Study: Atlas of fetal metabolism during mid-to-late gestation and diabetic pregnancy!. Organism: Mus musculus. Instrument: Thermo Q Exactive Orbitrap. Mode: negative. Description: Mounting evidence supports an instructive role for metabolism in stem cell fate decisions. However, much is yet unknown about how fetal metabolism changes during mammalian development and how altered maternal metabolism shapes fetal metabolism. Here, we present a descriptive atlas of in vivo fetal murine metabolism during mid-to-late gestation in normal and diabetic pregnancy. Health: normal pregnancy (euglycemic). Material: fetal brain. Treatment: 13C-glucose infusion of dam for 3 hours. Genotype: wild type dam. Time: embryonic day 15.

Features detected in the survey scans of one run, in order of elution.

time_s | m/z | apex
767 | 407.048 | 1.6e4
767 | 251.052 | 1.2e4
767 | 341.042 | 1.2e4
767 | 317.024 | 1.2e4
767 | 337.026 | 1.1e4
767 | 309.027 | 1.1e4
770 | 174.961 | 1.8e4
770 | 173.080 | 1.6e4
770 | 216.927 | 1.3e4
770 | 275.935 | 1.1e4
774 | 174.954 | 6.8e4
774 | 155.946 | 1.4e4
777 | 154.946 | 1.2e5
777 | 233.923 | 1.8e4
777 | 234.921 | 1.2e4
777 | 383.213 | 1.2e4
781 | 173.956 | 1.0e5
781 | 198.953 | 6.0e4
781 | 136.948 | 3.2e4
781 | 136.961 | 2.9e4
781 | 293.084 | 1.6e4
781 | 243.077 | 1.3e4
781 | 267.092 | 1.1e4
781 | 214.939 | 1.1e4
784 | 232.924 | 1.2e5
784 | 209.101 | 9.3e4
784 | 112.936 | 3.1e4
784 | 307.079 | 2.2e4
784 | 249.094 | 2.2e4
784 | 317.873 | 2.1e4
784 | 227.099 | 1.5e4
784 | 174.917 | 1.4e4
784 | 285.096 | 1.1e4
788 | 118.950 | 4.8e4
788 | 308.057 | 2.7e4
788 | 197.957 | 1.6e4
788 | 315.065 | 1.4e4
788 | 292.891 | 1.3e4
788 | 257.924 | 1.2e4
791 | 449.104 | 1.7e5
791 | 158.943 | 5.6e4
791 | 471.086 | 3.3e4
791 | 224.048 | 3.1e4
791 | 260.928 | 1.1e4
795 | 298.913 | 4.3e4
795 | 276.932 | 3.7e4
795 | 310.901 | 2.5e4
795 | 180.951 | 1.4e4
795 | 236.921 | 1.3e4
798 | 328.058 | 1.4e4
802 | 152.926 | 2.6e4
802 | 158.975 | 2.4e4
802 | 196.928 | 2.2e4
805 | 94.992 | 2.1e5
805 | 194.939 | 3.5e4
805 | 220.935 | 3.4e4
805 | 320.895 | 1.9e4
805 | 358.879 | 1.2e4
809 | 176.941 | 4.1e4
809 | 192.918 | 2.9e4
809 | 150.937 | 1.7e4
809 | 258.891 | 1.6e4
812 | 250.036 | 6.2e4
812 | 258.920 | 4.8e4
812 | 178.902 | 1.5e4
812 | 408.889 | 1.3e4
816 | 156.954 | 1.4e4
819 | 305.994 | 1.4e4
823 | 182.935 | 8.7e4
823 | 184.932 | 2.8e4
823 | 139.006 | 1.6e4
823 | 290.016 | 1.3e4
823 | 117.039 | 1.2e4
823 | 297.916 | 1.2e4
826 | 170.996 | 1.0e5
826 | 208.934 | 2.0e4
826 | 286.013 | 1.7e4
826 | 294.849 | 1.1e4
826 | 316.830 | 1.0e4
830 | 260.873 | 1.7e5
830 | 182.896 | 8.3e4
830 | 118.941 | 6.9e4
830 | 174.946 | 4.5e4
830 | 282.855 | 4.2e4
830 | 378.842 | 2.6e4
830 | 268.071 | 2.4e4
830 | 300.853 | 2.0e4
830 | 358.849 | 1.8e4
830 | 152.970 | 1.6e4
830 | 276.847 | 1.5e4
830 | 280.860 | 1.4e4
830 | 471.960 | 1.3e4
830 | 322.847 | 1.3e4
830 | 240.895 | 1.3e4
830 | 380.831 | 1.1e4
830 | 146.920 | 1.1e4
834 | 184.986 | 2.5e4
834 | 278.871 | 1.3e4
834 | 138.931 | 1.2e4
837 | 182.996 | 2.0e4
837 | 94.969 | 1.9e4
837 | 484.878 | 1.8e4
841 | 406.901 | 1.4e5
841 | 182.991 | 8.8e4
841 | 358.837 | 3.1e4
841 | 184.988 | 2.9e4
844 | 340.839 | 1.3e5
844 | 158.924 | 1.2e5
844 | 362.821 | 3.3e4
844 | 178.914 | 2.4e4
844 | 320.862 | 1.3e4
844 | 182.927 | 1.2e4
844 | 356.804 | 1.2e4
844 | 186.903 | 1.1e4
844 | 438.803 | 1.1e4
848 | 325.183 | 2.1e4
848 | 380.819 | 1.5e4
848 | 416.832 | 1.4e4
848 | 384.803 | 1.3e4
848 | 438.816 | 1.2e4
852 | 134.960 | 5.3e4
855 | 280.905 | 2.2e4
855 | 182.980 | 1.8e4
855 | 388.891 | 1.6e4
858 | 206.046 | 7.1e4
858 | 168.948 | 1.3e4
862 | 140.964 | 1.3e5
862 | 182.930 | 4.4e4
862 | 132.983 | 2.1e4
862 | 313.930 | 1.7e4
865 | 174.940 | 1.2e4
865 | 88.003 | 1.1e4
873 | 398.823 | 6.9e4
873 | 182.895 | 3.9e4
873 | 420.805 | 1.8e4
873 | 165.942 | 1.5e4
873 | 75.993 | 1.1e4
876 | 184.985 | 2.2e4
876 | 209.892 | 1.8e4
876 | 198.908 | 1.4e4
879 | 172.976 | 1.6e4
879 | 238.948 | 1.2e4
879 | 430.872 | 1.2e4
883 | 182.898 | 6.7e4
883 | 134.972 | 3.9e4
883 | 142.962 | 1.9e4
883 | 188.953 | 1.9e4
883 | 190.918 | 1.6e4
883 | 156.938 | 1.4e4
887 | 182.937 | 8.6e4
887 | 74.992 | 6.6e4
887 | 184.934 | 2.7e4
887 | 105.934 | 2.2e4
887 | 184.952 | 2.2e4
887 | 94.969 | 2.0e4
887 | 123.945 | 2.0e4
887 | 234.932 | 1.9e4
887 | 232.936 | 1.4e4
890 | 156.942 | 1.9e5
890 | 182.976 | 1.7e4
894 | 183.029 | 7.5e4
894 | 329.924 | 3.2e4
894 | 172.916 | 2.0e4
894 | 272.916 | 1.2e4
897 | 235.953 | 6.4e4
897 | 148.960 | 3.2e4
897 | 316.882 | 1.5e4
901 | 251.947 | 2.5e4
901 | 252.943 | 2.3e4
901 | 212.949 | 1.6e4
901 | 152.982 | 1.4e4
901 | 297.152 | 1.3e4
901 | 76.990 | 1.3e4
901 | 410.835 | 1.2e4
901 | 232.949 | 1.1e4
905 | 122.966 | 2.1e5
905 | 392.863 | 4.2e4
905 | 255.918 | 1.5e4
905 | 198.948 | 1.2e4
905 | 354.903 | 1.1e4
905 | 372.914 | 1.1e4
908 | 328.924 | 2.1e5
908 | 332.896 | 4.4e4
908 | 414.844 | 3.1e4
908 | 256.890 | 2.0e4
908 | 330.921 | 2.0e4
908 | 94.955 | 1.5e4
912 | 182.899 | 6.4e4
912 | 348.860 | 1.6e4
912 | 388.853 | 1.5e4
912 | 350.894 | 1.1e4
912 | 328.887 | 1.1e4
915 | 182.998 | 2.1e4
915 | 214.933 | 2.0e4
915 | 372.875 | 1.9e4
919 | 172.969 | 1.9e5
919 | 183.030 | 6.3e4
919 | 154.958 | 4.5e4
919 | 185.028 | 2.1e4
919 | 184.953 | 1.6e4
